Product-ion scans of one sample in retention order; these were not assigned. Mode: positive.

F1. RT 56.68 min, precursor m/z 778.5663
183.996:3 385.267:15 386.264:28 387.281:19 389.320:36 390.282:100 391.408:3 392.279:57 393.276:80 394.252:42 637.544:9 759.571:6 760.557:44

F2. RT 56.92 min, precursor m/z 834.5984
183.992:54 340.931:4 355.013:14 371.080:18 429.044:12 445.103:15 649.564:15 650.533:13 651.539:12 773.523:8 774.541:100 775.542:95 776.553:28 816.691:5

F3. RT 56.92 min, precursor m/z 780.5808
93.070:4 95.085:5 104.107:18 125.000:3 132.102:5 146.982:20 184.073:100 292.301:4 293.303:4 389.305:12 390.308:25 391.311:17 575.501:7 597.483:16

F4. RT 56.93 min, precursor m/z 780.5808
184.006:4 389.341:17 390.302:86 391.285:100 392.269:43 393.228:5 394.293:5 395.307:4 597.583:2 639.582:10 721.515:15 761.662:4 762.637:28

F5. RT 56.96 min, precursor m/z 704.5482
184.024:11 313.236:3 314.273:3 339.289:16 340.273:28 341.279:19 364.260:65 365.241:100 366.226:62 390.256:12 391.289:22 392.262:16 563.630:3 686.572:44

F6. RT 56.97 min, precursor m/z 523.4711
109.027:4 111.109:2 123.049:6 137.060:5 151.056:2 165.173:2 193.108:3 211.113:30 221.139:3 239.174:29 267.149:3 504.412:2 505.402:3 523.476:100

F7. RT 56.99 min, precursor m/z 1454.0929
706.574:9 718.706:20 719.767:57 720.675:100 733.657:16 734.737:78 735.741:60 736.783:26 748.675:13 749.709:9 917.537:14 918.691:7 1115.935:12 1322.246:7

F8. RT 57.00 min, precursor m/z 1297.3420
421.253:10 731.560:18 745.462:13 773.240:22 786.552:15 968.580:12 970.915:10 1132.060:11 1221.146:25 1223.574:33 1226.762:15 1250.994:13 1268.651:16 1280.907:100

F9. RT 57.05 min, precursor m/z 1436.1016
480.336:6 497.030:4 618.520:4 702.543:16 718.638:100 732.635:16 785.750:8 847.379:4 853.513:7 950.439:7 953.865:11 978.782:9 1174.455:6 1187.220:6

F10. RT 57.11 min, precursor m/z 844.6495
184.093:13 429.165:7 560.288:3 605.599:7 659.620:100 682.629:18 703.682:20 784.745:11 785.623:14 786.596:39 808.747:3 826.791:23 827.933:4 844.660:10

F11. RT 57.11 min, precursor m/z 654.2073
91.054:3 95.086:4 105.070:3 119.086:3 149.045:5 221.084:4 223.063:45 225.043:12 281.051:38 285.010:10 297.082:7 299.062:46 355.070:100 475.003:3

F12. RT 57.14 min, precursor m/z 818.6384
183.974:100 550.301:12 633.603:48 676.564:17 677.565:42 734.597:9 758.574:26 759.543:53 760.630:27 773.868:7 774.571:21 775.552:26 800.011:7 800.655:19

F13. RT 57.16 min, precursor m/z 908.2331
104.107:11 149.045:15 184.073:12 223.063:12 225.043:15 266.999:8 281.051:28 285.009:45 299.061:35 305.980:74 341.018:26 355.069:100 359.027:44 429.086:11

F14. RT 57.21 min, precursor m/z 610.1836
149.045:18 167.055:3 221.084:29 225.043:3 239.095:14 266.999:5 281.051:16 285.010:31 299.062:20 344.977:5 355.070:100 400.985:12 415.037:10 418.995:7

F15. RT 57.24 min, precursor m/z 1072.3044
266.955:6 281.084:19 341.068:14 355.058:53 371.119:14 415.162:3 429.087:42 445.179:13 503.087:33 576.997:8 1021.174:5 1035.294:3 1036.444:19 1037.271:100

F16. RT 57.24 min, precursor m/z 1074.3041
281.067:9 341.065:9 355.122:29 356.096:19 357.037:10 371.118:8 429.200:21 430.116:8 431.171:7 503.209:8 504.256:9 505.208:10 1039.198:100 1040.059:6

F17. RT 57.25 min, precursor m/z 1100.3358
281.036:36 341.026:28 355.019:100 356.092:47 371.087:34 372.078:12 429.140:42 430.143:42 445.157:24 446.217:25 503.096:51 504.171:39 1036.891:13 1038.238:72

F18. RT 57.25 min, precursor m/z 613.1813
149.045:39 221.084:41 222.085:25 223.081:23 285.010:37 286.010:36 287.007:42 300.062:21 301.059:21 355.070:42 356.070:84 357.068:94 358.068:100 403.982:20

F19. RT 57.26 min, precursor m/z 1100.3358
266.957:15 281.065:31 324.926:9 340.952:22 355.012:100 371.052:24 415.085:5 429.051:69 445.075:27 503.085:47 519.217:8 577.163:13 815.092:5 1037.162:43

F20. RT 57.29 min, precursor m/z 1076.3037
281.027:6 342.075:6 343.122:5 355.145:6 356.062:14 357.100:14 429.184:10 431.144:13 445.197:5 447.303:7 504.239:6 505.115:10 1039.391:8 1041.156:100

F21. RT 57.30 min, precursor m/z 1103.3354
281.055:32 282.021:32 283.067:21 355.116:66 356.198:21 357.073:48 358.107:26 372.090:26 429.003:50 430.042:28 431.095:37 504.177:31 505.138:31 1040.288:100

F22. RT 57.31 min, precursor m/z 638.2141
221.134:7 283.236:8 311.321:6 355.130:33 371.189:6 429.103:52 519.065:100 561.096:10 581.088:9 582.448:9 593.221:11 619.613:10 620.747:32 621.449:30

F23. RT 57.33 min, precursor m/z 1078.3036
283.131:8 355.131:12 356.123:9 357.172:10 358.106:13 373.174:7 431.246:13 433.165:8 504.260:8 505.183:9 506.204:8 507.208:9 1042.015:12 1043.250:100

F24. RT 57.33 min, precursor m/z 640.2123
283.139:12 289.356:16 311.067:82 325.125:27 355.124:17 356.136:10 357.126:38 431.234:29 520.938:35 594.860:13 604.798:10 621.645:10 623.161:100 624.057:10

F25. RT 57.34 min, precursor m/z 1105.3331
269.101:19 283.048:20 343.078:20 355.036:53 356.089:54 357.163:64 358.191:45 431.182:50 432.334:48 433.106:19 447.190:24 505.359:29 506.285:22 1042.256:100

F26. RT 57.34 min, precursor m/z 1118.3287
373.177:22 447.091:43 519.173:10 521.110:23 583.056:35 609.048:18 631.630:100 737.855:29 805.682:11 956.767:15 970.132:48 1088.261:14 1100.393:25 1102.227:42

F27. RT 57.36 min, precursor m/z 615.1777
149.045:23 151.042:16 221.084:19 223.081:27 224.082:15 287.006:29 288.007:24 301.059:20 302.060:15 356.071:31 357.068:69 358.068:100 359.066:60 360.065:50

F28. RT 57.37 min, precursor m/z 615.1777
223.158:4 283.035:5 284.049:5 355.086:10 356.103:29 357.091:68 358.080:100 359.061:66 360.073:49 373.185:5 374.118:6 582.118:14 598.173:7 615.171:7

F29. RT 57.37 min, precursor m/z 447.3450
85.122:17 99.075:16 141.047:68 148.940:6 289.068:100 307.141:26 429.359:2 431.025:43

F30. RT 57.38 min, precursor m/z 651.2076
184.061:19 221.054:40 295.157:23 341.360:100 377.708:39 395.409:29 429.111:38 445.062:30 588.455:33 591.372:29 595.277:34 605.688:37 633.465:72 642.584:21

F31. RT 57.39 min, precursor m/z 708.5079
184.073:4 439.204:4 495.266:61 551.329:100 607.391:68 663.453:16

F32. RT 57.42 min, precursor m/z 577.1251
207.042:4 220.999:83 239.123:5 264.227:10 265.257:7 280.996:52 295.118:6 341.140:7 355.011:100 415.072:64 489.063:44 546.657:5 558.624:13 559.526:11

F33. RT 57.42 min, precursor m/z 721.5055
184.073:100 185.077:31 186.077:23 439.183:3

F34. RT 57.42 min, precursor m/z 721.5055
183.968:100 184.991:37 186.097:21 480.422:4 481.405:2 552.499:3 580.687:6 661.220:2 663.439:3 676.635:2 703.552:4

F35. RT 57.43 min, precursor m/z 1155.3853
268.005:61 447.272:52 475.254:46 685.166:47 733.097:36 734.747:41 780.846:62 888.989:63 993.779:83 1021.208:65 1045.244:100 1080.889:67 1128.465:50 1137.968:40

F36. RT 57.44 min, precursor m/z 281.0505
144.052:7 150.022:6 179.084:7 180.224:7 183.122:18 207.183:24 221.135:33 224.242:8 225.241:17 235.251:11 253.172:12 263.221:100 265.086:11 266.057:10

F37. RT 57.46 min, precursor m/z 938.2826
265.007:6 281.094:15 314.266:6 341.181:10 355.144:58 371.203:15 429.099:100 445.308:10 503.265:6 519.198:14 889.254:82 902.124:10 903.256:71 920.964:9

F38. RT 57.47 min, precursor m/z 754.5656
361.293:12 362.298:22 363.278:12 364.264:9 365.269:11 366.287:6 390.322:4 391.357:4 392.328:57 393.312:90 394.290:49 613.594:100 695.545:4 736.627:31

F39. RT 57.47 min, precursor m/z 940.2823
341.997:38 355.130:45 356.349:43 357.164:37 371.071:33 429.084:65 430.059:58 431.164:88 445.314:16 447.169:41 519.208:16 890.783:34 891.415:100 905.284:94

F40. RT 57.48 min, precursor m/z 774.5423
184.015:21 237.034:12 390.247:3 414.275:7 445.069:2 463.234:2 481.324:4 633.553:18 651.570:8 731.530:100 732.487:2

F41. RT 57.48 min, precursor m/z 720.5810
125.000:3 184.073:100 185.077:24 186.077:10

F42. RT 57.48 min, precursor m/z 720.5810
184.041:100 185.036:34 186.036:14 478.420:3 479.475:5 480.368:5 579.619:9 702.532:3

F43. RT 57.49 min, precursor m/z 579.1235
221.053:83 222.170:43 223.155:71 281.256:66 283.100:22 355.153:42 356.171:27 357.116:79 417.155:100 491.155:93 502.307:23 549.465:26 562.474:21 563.192:29

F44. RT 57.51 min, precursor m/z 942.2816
316.246:21 343.709:16 356.216:45 429.164:24 430.246:33 431.189:100 432.212:31 445.183:26 581.351:18 640.262:15 855.639:21 893.240:82 907.427:64 924.836:36

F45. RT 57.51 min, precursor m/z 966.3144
266.978:7 281.029:9 341.039:10 355.014:43 355.748:3 371.064:6 429.053:100 445.132:23 503.156:13 519.232:8 651.042:7 889.329:26 903.159:10 909.129:4

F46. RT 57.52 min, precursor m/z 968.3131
266.987:14 281.008:10 341.022:10 354.974:28 356.022:32 357.101:34 371.130:15 429.167:100 430.148:42 431.041:49 445.106:15 505.253:8 891.232:40 905.303:32

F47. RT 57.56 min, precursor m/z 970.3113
343.127:33 355.263:36 356.104:56 357.154:68 358.130:32 429.106:35 430.125:41 431.057:86 432.149:41 446.760:29 808.825:33 892.475:32 893.334:100 907.291:48

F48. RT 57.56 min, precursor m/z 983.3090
266.987:59 269.039:62 355.043:43 357.129:56 503.314:52 504.188:40 505.334:56 698.203:48 715.295:42 843.589:43 923.893:48 927.469:100 928.726:39 966.439:46

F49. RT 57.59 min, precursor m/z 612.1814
149.045:24 221.084:34 223.081:13 239.095:15 281.051:13 285.009:25 287.007:20 299.062:15 301.059:12 355.070:61 356.070:34 357.068:100 402.982:15 417.034:14

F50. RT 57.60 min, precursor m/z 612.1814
221.037:5 223.048:3 267.087:2 281.047:4 282.042:3 283.037:4 355.090:56 356.077:40 357.067:100 371.190:3 373.124:6 417.078:2 579.125:8 595.100:7

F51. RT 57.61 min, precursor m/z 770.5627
93.070:3 95.086:5 109.101:4 121.101:3 123.117:2 125.000:2 146.982:6 163.148:2 184.073:100 267.268:2 341.305:12 565.518:3 587.500:4 629.550:49

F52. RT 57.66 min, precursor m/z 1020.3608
624.416:20 727.820:18 765.925:17 805.846:18 821.025:27 832.961:21 850.725:20 867.987:18 909.907:17 957.247:16 974.804:16 976.787:21 1001.886:100 1002.757:63

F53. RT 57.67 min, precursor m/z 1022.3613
224.036:25 281.135:51 353.943:42 396.285:44 444.228:58 500.311:24 551.097:23 557.540:38 713.203:50 755.053:68 927.362:34 941.702:31 947.179:53 1004.144:100

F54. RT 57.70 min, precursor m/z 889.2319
183.980:100 504.210:10 654.122:8 704.608:13 705.821:7 784.670:7 801.600:8 828.073:10 829.092:26 829.808:13 843.671:6 844.728:6 870.793:23 871.700:43

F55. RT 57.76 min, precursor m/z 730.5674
339.312:5 340.295:5 341.317:3 364.290:8 365.264:14 366.294:10 367.319:3 390.299:14 391.304:23 392.306:22 393.312:14 394.311:9 589.626:100 712.571:16

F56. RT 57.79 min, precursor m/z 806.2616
163.060:3 184.073:18 237.079:100 238.080:27 239.076:27 311.098:6 312.098:2 313.095:3

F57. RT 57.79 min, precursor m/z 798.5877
120.966:7 125.000:3 146.982:2 164.008:7 184.073:100 185.077:19 186.077:6 307.300:4 487.221:5 657.509:11 657.598:5 755.498:13

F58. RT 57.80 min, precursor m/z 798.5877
184.031:10 655.659:8 656.683:15 657.622:100 658.312:5 738.593:3 739.590:3 755.559:12

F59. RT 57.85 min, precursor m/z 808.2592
146.982:19 163.060:4 184.073:35 223.064:3 237.079:100 238.080:45 239.076:70 240.077:15 241.072:5 311.099:4 313.095:5 603.533:6 625.515:16 749.509:3

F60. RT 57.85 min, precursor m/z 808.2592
237.022:8 238.036:4 239.041:7 625.539:5 749.554:25 757.297:3 758.580:15 759.215:100

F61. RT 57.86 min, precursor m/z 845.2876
183.991:30 661.667:14 662.755:4 663.567:14 705.626:100 771.779:4 786.547:25 787.585:49 788.693:7 802.575:9 803.617:5 811.216:4 813.877:4 827.624:7

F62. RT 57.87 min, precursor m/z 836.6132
184.046:100 355.070:9 356.081:6 357.175:9 371.095:10 373.107:8 429.146:5 445.157:7 447.139:8 651.561:95 652.635:10 776.608:54 777.576:29 778.532:6

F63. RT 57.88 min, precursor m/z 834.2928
125.000:4 146.982:24 184.073:100 207.997:3 237.079:3 281.051:4 285.009:6 299.061:4 341.018:3 355.069:15 359.029:5 629.550:11 651.530:31 775.522:6

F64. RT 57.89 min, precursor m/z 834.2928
183.971:11 266.945:3 281.015:5 341.060:4 355.059:14 371.072:14 429.101:8 445.077:13 649.561:7 651.565:16 757.246:14 774.575:23 775.545:100 776.253:7

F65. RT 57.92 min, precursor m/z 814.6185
183.965:100 184.925:21 185.934:5 673.587:4 771.498:6

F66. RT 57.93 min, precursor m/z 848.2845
184.022:84 237.146:16 503.151:21 663.627:11 706.712:61 707.611:35 770.634:9 771.384:30 787.585:18 788.578:100 789.542:64 799.349:27 829.998:14 830.823:19

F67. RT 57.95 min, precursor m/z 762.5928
184.021:100 185.008:22 186.010:7 663.479:11 719.586:4 762.593:7

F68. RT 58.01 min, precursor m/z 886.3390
184.084:13 630.403:8 701.674:17 703.589:14 740.674:8 797.995:10 799.792:11 825.495:20 826.666:100 827.547:42 828.504:9 842.867:8 867.844:41 868.840:37

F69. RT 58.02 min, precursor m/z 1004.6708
219.111:36 384.211:24 494.323:12 550.375:30 568.418:12 602.441:15 640.379:12 674.443:13 786.603:48 820.689:17 834.634:21 892.556:13 948.643:100 986.793:30

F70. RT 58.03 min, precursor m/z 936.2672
266.976:24 280.960:45 311.319:16 341.014:47 355.028:52 371.024:100 429.082:60 445.098:98 503.078:13 519.138:14 876.597:21 877.729:12 917.625:21 918.517:28

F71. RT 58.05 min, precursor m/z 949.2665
220.272:26 325.369:27 635.821:52 678.256:31 696.509:45 848.876:31 868.642:27 877.653:34 886.683:57 904.654:34 906.668:43 913.849:37 931.114:81 931.990:100

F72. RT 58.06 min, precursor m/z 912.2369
223.064:23 281.050:30 283.048:29 285.009:40 287.007:34 299.060:33 301.059:29 343.015:26 355.070:56 356.070:53 357.067:100 358.068:31 359.032:30 361.025:31

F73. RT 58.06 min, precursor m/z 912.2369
281.057:45 283.048:41 343.025:42 355.061:42 356.078:42 357.094:66 371.108:61 372.127:61 373.102:93 431.130:58 445.162:42 446.134:43 447.137:100 448.154:52

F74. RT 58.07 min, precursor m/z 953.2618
345.246:51 347.145:57 527.634:35 533.129:47 563.122:37 585.654:37 642.268:39 744.804:45 788.122:39 834.635:51 890.856:54 893.530:42 925.896:70 935.944:100

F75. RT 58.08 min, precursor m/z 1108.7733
604.687:23 622.730:6 758.922:2 766.741:4 784.636:3 808.831:2 928.873:5 946.769:11 1090.854:100 1092.122:6

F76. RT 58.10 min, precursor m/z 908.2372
149.045:12 223.063:17 225.043:10 267.000:7 281.051:25 285.010:37 299.062:31 341.018:28 355.070:100 359.029:35 371.101:5 415.039:3 429.089:10

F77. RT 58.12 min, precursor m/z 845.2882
184.067:19 638.224:6 660.784:18 703.654:20 704.572:6 721.588:7 785.572:100 786.627:85 787.803:6 801.688:13 809.786:7 817.743:6 826.875:13 827.744:14

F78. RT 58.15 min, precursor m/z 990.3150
419.278:28 478.363:35 526.443:26 552.378:25 555.253:35 638.220:28 731.796:28 734.562:47 809.827:80 886.396:29 896.174:55 946.826:37 972.932:99 973.737:100

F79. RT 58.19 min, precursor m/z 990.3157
575.637:11 649.563:11 783.277:13 787.279:11 797.116:12 828.556:12 858.114:16 917.739:15 927.968:21 929.892:22 930.706:22 932.937:14 972.117:100 973.018:30

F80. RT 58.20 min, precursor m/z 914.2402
184.073:100 265.822:5 357.067:7 358.071:6

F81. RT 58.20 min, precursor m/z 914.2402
283.053:3 343.004:3 357.080:4 358.069:3 373.095:6 374.091:4 375.115:4 431.125:4 432.125:3 433.135:3 447.132:5 448.133:5 449.143:6 914.238:100

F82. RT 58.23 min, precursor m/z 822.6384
184.001:95 184.980:4 639.598:2 680.784:4 681.630:100 740.585:5 762.573:3 763.567:11 804.652:3

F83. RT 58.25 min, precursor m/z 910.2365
149.045:14 223.063:21 225.043:13 281.051:28 285.010:48 299.062:43 301.060:13 341.015:18 343.014:14 355.069:100 356.069:38 357.068:55 359.029:36 361.024:17

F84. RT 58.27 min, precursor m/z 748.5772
184.039:64 185.037:4 364.267:9 385.294:3 605.630:8 606.632:14 607.618:100 624.615:3 730.628:2

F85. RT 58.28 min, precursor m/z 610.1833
149.045:23 167.055:4 221.084:33 239.095:14 266.999:7 281.051:19 283.263:6 285.010:45 299.062:22 344.976:7 355.070:100 400.984:15 415.037:9 418.994:7

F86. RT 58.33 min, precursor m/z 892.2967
221.005:15 266.961:20 281.020:34 340.992:22 355.079:100 371.112:57 429.112:88 445.135:87 503.125:65 519.110:32 577.133:61 707.705:14 815.102:92 834.661:15

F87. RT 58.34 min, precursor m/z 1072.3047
267.046:11 281.053:17 341.112:14 355.143:38 371.167:11 429.161:65 503.211:46 577.101:10 889.643:11 1021.123:10 1036.677:36 1037.345:100 1053.985:24 1054.948:14

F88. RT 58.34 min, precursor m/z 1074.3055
281.153:12 355.245:26 356.082:12 357.095:11 429.079:13 430.158:22 445.227:11 447.176:17 498.454:22 505.151:17 974.989:11 1030.747:12 1039.250:100 1055.878:14

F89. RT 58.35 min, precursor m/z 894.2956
340.952:28 355.024:45 356.068:31 357.095:39 371.031:24 429.149:32 431.139:37 445.150:30 447.071:37 579.189:44 709.683:33 817.149:100 835.616:23 845.276:26

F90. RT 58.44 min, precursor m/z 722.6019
184.073:100 185.077:26 186.078:12 598.554:16

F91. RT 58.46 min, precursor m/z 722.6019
183.984:100 184.981:29 185.968:12 598.553:79

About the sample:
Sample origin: Mus musculus
MS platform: LTQ Orbitrap Velos Pro
Method: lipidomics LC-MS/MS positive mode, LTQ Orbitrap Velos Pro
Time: 2 days
Material: lung
Data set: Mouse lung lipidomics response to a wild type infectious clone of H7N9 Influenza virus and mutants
